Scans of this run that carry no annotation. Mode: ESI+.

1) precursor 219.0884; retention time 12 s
54.9868 = 52 | 56.9627 = 180 | 71.9486 = 120 | 98.9700 = 598 | 116.9792 = 377 | 133.0912 = 61 | 134.9884 = 226 | 145.0918 = 64 | 152.9971 = 76 | 157.9997 = 33 | 158.9867 = 45 | 159.0226 = 189 | 176.9968 = 217 | 177.0324 = 999 | 195.0048 = 925 | 195.0420 = 808 | 200.0463 = 50 | 203.1304 = 201

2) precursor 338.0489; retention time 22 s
145.0568 = 35 | 162.1118 = 999 | 163.0501 = 37 | 180.0831 = 103 | 198.0937 = 108 | 212.8382 = 42 | 220.0691 = 32 | 241.0690 = 45 | 305.0654 = 38 | 331.0470 = 111

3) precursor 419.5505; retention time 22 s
112.8926 = 49 | 160.0398 = 73 | 162.0526 = 176 | 162.1124 = 999 | 176.0020 = 31 | 176.0660 = 359 | 198.0941 = 217 | 220.0288 = 51 | 243.0650 = 36 | 244.9488 = 54 | 272.7888 = 38 | 299.1352 = 40 | 305.0544 = 40 | 323.0912 = 145 | 330.7544 = 84 | 340.0760 = 128

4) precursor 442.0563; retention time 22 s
112.8966 = 173 | 134.0193 = 43 | 136.9397 = 140 | 140.0644 = 59 | 160.0331 = 102 | 162.0513 = 62 | 162.1097 = 999 | 176.0078 = 82 | 176.0447 = 239 | 176.0642 = 482 | 180.0999 = 133 | 198.0827 = 35 | 198.0971 = 96 | 209.9950 = 54 | 220.0309 = 55 | 220.0597 = 37 | 243.0672 = 77 | 260.9251 = 40 | 276.8985 = 140 | 277.9094 = 62 | 299.1401 = 86 | 331.0510 = 68 | 331.2063 = 45

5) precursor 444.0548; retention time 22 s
114.8911 = 273 | 140.0681 = 58 | 160.0315 = 144 | 162.0472 = 81 | 162.1124 = 999 | 176.0034 = 118 | 176.0644 = 517 | 180.0828 = 65 | 198.0936 = 69 | 260.9308 = 79 | 268.9978 = 53 | 276.9244 = 81 | 277.8978 = 108 | 278.8931 = 81 | 319.1774 = 87 | 331.1087 = 59 | 331.2114 = 118 | 405.9529 = 131 | 441.9320 = 307

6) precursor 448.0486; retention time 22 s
114.8926 = 67 | 149.9898 = 76 | 160.0347 = 52 | 162.0496 = 263 | 162.1109 = 999 | 176.0065 = 225 | 176.0357 = 82 | 176.0664 = 339 | 180.0838 = 139 | 198.0949 = 175 | 201.9339 = 88 | 202.9631 = 59 | 210.1852 = 30 | 226.0225 = 249 | 244.9528 = 81 | 245.9494 = 130 | 276.9040 = 438 | 277.8960 = 328 | 278.8956 = 86 | 279.9060 = 138 | 284.9662 = 70 | 299.1376 = 72 | 303.9707 = 72 | 323.3247 = 149 | 326.0542 = 149 | 331.1652 = 339 | 340.0671 = 191 | 340.1426 = 76 | 441.9023 = 239 | 443.9071 = 436 | 444.2547 = 44

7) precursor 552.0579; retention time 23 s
112.8965 = 137 | 112.9062 = 157 | 114.8940 = 270 | 136.9389 = 347 | 138.9357 = 227 | 149.9881 = 212 | 160.0329 = 150 | 162.0486 = 353 | 162.1124 = 999 | 176.0077 = 353 | 176.0629 = 766 | 198.0921 = 229 | 198.1184 = 167 | 202.9677 = 169 | 208.0083 = 332 | 226.0246 = 178 | 268.8270 = 146 | 270.7993 = 195 | 276.8942 = 479 | 277.9011 = 247 | 278.0388 = 148 | 278.8984 = 148 | 279.9070 = 248 | 284.9729 = 300 | 292.8783 = 152 | 294.8652 = 305 | 331.0162 = 269 | 331.1960 = 404 | 336.2067 = 163 | 340.0749 = 218 | 411.9634 = 481 | 433.0078 = 185 | 441.9018 = 373 | 443.9164 = 187 | 447.9092 = 188 | 448.9644 = 376

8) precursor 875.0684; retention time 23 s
202.9678 = 193 | 218.9420 = 154 | 260.9256 = 401 | 268.8284 = 95 | 268.9975 = 126 | 276.9006 = 999 | 284.9701 = 599 | 292.8737 = 282 | 300.9451 = 456 | 358.9039 = 69 | 366.9717 = 123 | 382.9450 = 135 | 424.9308 = 309 | 433.0046 = 75 | 440.9059 = 676 | 448.9732 = 324 | 456.8775 = 67 | 464.9473 = 344 | 506.7675 = 79 | 506.9350 = 222 | 514.8426 = 71 | 522.9079 = 565 | 530.8140 = 145 | 530.9785 = 266 | 546.9504 = 275 | 596.8561 = 95 | 604.9124 = 886 | 605.2324 = 247 | 612.9904 = 98 | 628.9542 = 124 | 694.8139 = 82 | 694.9851 = 86 | 710.9610 = 324 | 776.8138 = 134 | 792.7903 = 66 | 792.9551 = 86

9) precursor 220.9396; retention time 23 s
80.9440 = 46 | 114.8836 = 44 | 120.9600 = 51 | 121.0591 = 45 | 122.9555 = 34 | 136.9347 = 133 | 137.9367 = 36 | 138.9298 = 999

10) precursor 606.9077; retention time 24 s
114.8917 = 34 | 136.9404 = 39 | 186.9940 = 260 | 202.9684 = 517 | 218.9436 = 59 | 234.9164 = 36 | 236.9133 = 41 | 260.9305 = 32 | 262.9218 = 34 | 268.8331 = 55 | 268.9976 = 412 | 276.9016 = 69 | 278.8961 = 120 | 284.9714 = 999 | 292.8760 = 124 | 294.8736 = 112 | 300.9453 = 66 | 316.9229 = 50 | 318.9143 = 49 | 334.8915 = 73 | 351.0007 = 47 | 366.9746 = 236 | 376.9240 = 33 | 416.8657 = 33 | 416.8940 = 35 | 426.9315 = 42 | 432.8402 = 75 | 433.0042 = 191 | 442.9043 = 85 | 448.9777 = 609 | 458.8790 = 62 | 514.8339 = 60 | 515.0045 = 145 | 524.9041 = 65 | 530.9784 = 680 | 606.9092 = 169

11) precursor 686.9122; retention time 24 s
136.9399 = 214 | 218.9423 = 551 | 234.9161 = 340 | 276.9016 = 86 | 284.9720 = 115 | 292.8751 = 151 | 294.8730 = 91 | 300.9456 = 488 | 310.8452 = 51 | 316.9191 = 999 | 332.8932 = 159 | 382.9470 = 79 | 398.9187 = 295 | 414.8967 = 154 | 448.9756 = 66 | 456.8791 = 79 | 464.9553 = 60 | 472.8569 = 55 | 474.8565 = 53 | 480.9255 = 585 | 490.8266 = 47 | 496.8983 = 539 | 512.8810 = 66 | 522.9053 = 140 | 530.9846 = 118 | 538.8818 = 104 | 546.9533 = 64 | 554.8607 = 85 | 556.8507 = 116 | 578.9016 = 812 | 588.8055 = 84 | 594.8756 = 126 | 636.8647 = 133 | 654.8325 = 118 | 676.8792 = 612 | 686.9145 = 168

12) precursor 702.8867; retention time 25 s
136.9384 = 164 | 218.9426 = 534 | 234.9155 = 387 | 260.9272 = 185 | 276.9007 = 536 | 284.9717 = 300 | 292.8739 = 352 | 294.8719 = 191 | 300.9460 = 736 | 316.9193 = 974 | 332.8898 = 197 | 382.9484 = 190 | 398.9247 = 318 | 414.8940 = 201 | 424.9345 = 125 | 440.9053 = 322 | 448.9740 = 165 | 456.8762 = 201 | 464.9482 = 196 | 474.8476 = 133 | 480.9247 = 681 | 496.8981 = 507 | 522.9104 = 363 | 530.9813 = 189 | 538.8849 = 490 | 546.9547 = 138 | 554.8577 = 143 | 556.8552 = 179 | 562.9232 = 146 | 578.8995 = 972 | 604.9077 = 139 | 654.8281 = 179 | 676.8751 = 999 | 686.9167 = 255 | 687.2615 = 305 | 702.8870 = 490

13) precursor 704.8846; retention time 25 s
136.9392 = 183 | 218.9428 = 459 | 234.9146 = 264 | 260.9255 = 191 | 276.9006 = 698 | 284.9730 = 313 | 292.8727 = 401 | 294.8717 = 141 | 300.9452 = 802 | 316.9186 = 726 | 318.9159 = 173 | 382.9436 = 188 | 398.9251 = 242 | 414.8960 = 141 | 440.9040 = 420 | 456.8777 = 270 | 458.8734 = 208 | 464.9503 = 279 | 480.9203 = 581 | 496.9007 = 413 | 522.9113 = 419 | 524.9131 = 209 | 530.9765 = 183 | 538.8821 = 550 | 540.8743 = 190 | 546.9512 = 303 | 562.9274 = 150 | 578.8992 = 999 | 580.9075 = 146 | 604.9116 = 153 | 636.8596 = 197 | 676.8747 = 717 | 686.9166 = 359 | 687.2665 = 285 | 702.8854 = 748 | 704.8857 = 430

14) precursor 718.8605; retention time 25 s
136.9386 = 254 | 202.9670 = 201 | 218.9424 = 473 | 234.9167 = 314 | 260.9248 = 221 | 276.9014 = 776 | 278.8962 = 292 | 284.9702 = 390 | 292.8757 = 945 | 294.8742 = 202 | 300.9463 = 894 | 316.9201 = 676 | 318.9171 = 192 | 332.8937 = 194 | 398.9212 = 297 | 440.9040 = 556 | 442.9025 = 187 | 456.8814 = 641 | 458.8841 = 188 | 464.9483 = 290 | 480.9241 = 769 | 496.8942 = 495 | 498.9010 = 195 | 522.9119 = 419 | 538.8818 = 888 | 540.8828 = 258 | 546.9478 = 309 | 554.8558 = 446 | 562.9274 = 330 | 578.9050 = 758 | 620.8832 = 306 | 636.8548 = 263 | 676.8791 = 553 | 702.8874 = 401 | 704.8817 = 517 | 718.8649 = 999

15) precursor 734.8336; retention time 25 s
136.9395 = 151 | 218.9416 = 322 | 234.9170 = 157 | 276.9028 = 511 | 284.9709 = 198 | 292.8751 = 999 | 294.8733 = 113 | 300.9456 = 462 | 316.9207 = 545 | 318.9180 = 96 | 382.9514 = 105 | 398.9200 = 209 | 440.9061 = 330 | 456.8806 = 660 | 464.9538 = 203 | 472.8519 = 239 | 480.9239 = 377 | 482.9241 = 102 | 496.8996 = 215 | 522.9090 = 153 | 538.8813 = 624 | 540.8829 = 132 | 546.9520 = 159 | 554.8563 = 542 | 562.9242 = 319 | 570.8271 = 148 | 578.9023 = 490 | 594.8727 = 125 | 620.8871 = 216 | 636.8546 = 235 | 676.8759 = 283 | 687.2573 = 138 | 702.8846 = 249 | 704.8821 = 234 | 718.8635 = 594 | 734.8384 = 639

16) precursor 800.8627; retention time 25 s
136.9386 = 120 | 218.9409 = 242 | 234.9164 = 160 | 260.9226 = 91 | 276.9005 = 431 | 284.9714 = 175 | 292.8745 = 999 | 300.9463 = 564 | 316.9188 = 607 | 332.8904 = 105 | 374.8770 = 123 | 398.9217 = 181 | 440.9048 = 258 | 456.8783 = 593 | 464.9527 = 187 | 472.8536 = 323 | 480.9230 = 407 | 496.8953 = 204 | 522.9120 = 312 | 538.8829 = 656 | 546.9509 = 90 | 554.8542 = 600 | 562.9249 = 281 | 570.8284 = 147 | 578.8991 = 348 | 604.9101 = 131 | 620.8835 = 216 | 636.8605 = 394 | 660.9161 = 100 | 676.8817 = 109 | 702.8864 = 317 | 704.8829 = 176 | 718.8541 = 370 | 734.8326 = 561 | 735.0458 = 92 | 800.8632 = 698

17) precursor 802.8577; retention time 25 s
218.9409 = 264 | 234.9156 = 225 | 276.8991 = 398 | 284.9684 = 151 | 292.8736 = 999 | 294.8718 = 180 | 300.9469 = 569 | 316.9189 = 641 | 374.8739 = 146 | 382.9483 = 145 | 398.9215 = 208 | 414.8956 = 183 | 440.9016 = 230 | 456.8771 = 548 | 464.9531 = 365 | 472.8555 = 236 | 480.9232 = 390 | 496.8956 = 208 | 522.9054 = 301 | 538.8797 = 536 | 540.8748 = 199 | 546.9479 = 149 | 554.8531 = 640 | 562.9269 = 370 | 578.9106 = 241 | 604.9109 = 177 | 620.8899 = 223 | 622.8858 = 146 | 636.8575 = 347 | 676.8857 = 154 | 702.8824 = 231 | 704.8935 = 245 | 718.8566 = 341 | 734.8372 = 376 | 800.8627 = 694 | 802.8593 = 377

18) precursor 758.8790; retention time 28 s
136.9389 = 162 | 176.8767 = 48 | 202.9676 = 62 | 218.9406 = 634 | 234.9146 = 271 | 234.9327 = 77 | 284.9686 = 195 | 284.9862 = 121 | 300.9439 = 999 | 316.9184 = 972 | 319.0989 = 36 | 332.8856 = 47 | 332.8992 = 68 | 382.9461 = 185 | 398.9217 = 397 | 408.9467 = 41 | 414.8910 = 164 | 425.1386 = 141 | 426.1311 = 42 | 464.9463 = 525 | 465.2523 = 55 | 465.2949 = 44 | 480.9202 = 651 | 482.9027 = 108 | 496.8986 = 301 | 546.9623 = 122 | 562.9202 = 301 | 562.9651 = 61 | 563.2397 = 91 | 578.8962 = 381 | 579.2691 = 49 | 579.3312 = 111 | 594.8715 = 205 | 594.8972 = 75 | 594.9741 = 37 | 644.9251 = 182

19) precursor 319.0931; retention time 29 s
136.9395 = 999 | 138.9384 = 275 | 218.9433 = 155 | 219.1746 = 36 | 220.9409 = 87 | 236.9170 = 56 | 236.9473 = 46 | 274.9046 = 58 | 319.0930 = 799

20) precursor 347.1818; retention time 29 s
136.9400 = 190 | 138.9366 = 90 | 218.9420 = 138 | 220.9406 = 47 | 220.9570 = 34 | 236.9133 = 49 | 318.9423 = 55 | 319.0937 = 999 | 347.1800 = 443

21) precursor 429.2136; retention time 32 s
409.1606 = 999 | 429.2188 = 158

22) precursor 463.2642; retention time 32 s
415.2104 = 156 | 432.2378 = 61 | 437.1926 = 999 | 445.2314 = 124 | 463.2672 = 137

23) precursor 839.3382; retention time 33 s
425.1356 = 354 | 453.1660 = 999 | 521.3073 = 51 | 839.3379 = 160

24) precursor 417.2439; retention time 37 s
117.0692 = 32 | 118.0739 = 32 | 119.0853 = 999 | 120.0883 = 744 | 121.0914 = 198 | 135.0788 = 71 | 136.0839 = 50 | 397.1957 = 103

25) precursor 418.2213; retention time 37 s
117.0697 = 53 | 118.0723 = 65 | 119.0848 = 876 | 120.0878 = 999 | 121.0905 = 318 | 122.0952 = 52 | 133.0636 = 80 | 134.0699 = 47 | 135.0806 = 321 | 136.0827 = 183 | 137.0850 = 63 | 152.0757 = 43 | 195.1268 = 30 | 263.1180 = 50 | 282.1378 = 87 | 283.1391 = 37 | 297.1221 = 33 | 347.2881 = 32 | 397.1971 = 408 | 397.3181 = 43 | 399.1979 = 67 | 415.9267 = 36 | 418.2172 = 259

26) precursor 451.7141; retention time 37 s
120.0847 = 33 | 135.0783 = 43 | 397.1965 = 265 | 417.2146 = 999 | 417.2553 = 90 | 418.2209 = 208 | 418.2773 = 45

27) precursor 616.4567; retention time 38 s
175.1317 = 60 | 233.1750 = 34 | 417.2161 = 149 | 437.1924 = 37 | 453.1653 = 999 | 535.1624 = 64 | 599.4330 = 128 | 616.4577 = 519

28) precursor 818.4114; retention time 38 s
119.0854 = 131 | 135.0793 = 34 | 175.1317 = 37 | 233.1729 = 34 | 281.1363 = 59 | 387.1796 = 220 | 404.2054 = 116 | 415.2101 = 999 | 417.2151 = 89 | 432.2365 = 479 | 453.1653 = 564 | 535.1631 = 62 | 599.4348 = 185 | 616.4586 = 839 | 818.4152 = 185

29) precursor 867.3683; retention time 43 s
451.7216 = 32 | 453.1649 = 999 | 454.0570 = 34 | 454.2437 = 48 | 454.3798 = 31 | 454.5554 = 127 | 454.7201 = 35 | 867.3674 = 387

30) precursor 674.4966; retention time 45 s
175.1324 = 89 | 233.1736 = 47 | 291.2151 = 29 | 415.2095 = 541 | 429.2238 = 24 | 457.2193 = 36 | 474.2716 = 775 | 657.4745 = 169 | 674.5015 = 999

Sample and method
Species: Homo sapiens
Material: plasma
Project: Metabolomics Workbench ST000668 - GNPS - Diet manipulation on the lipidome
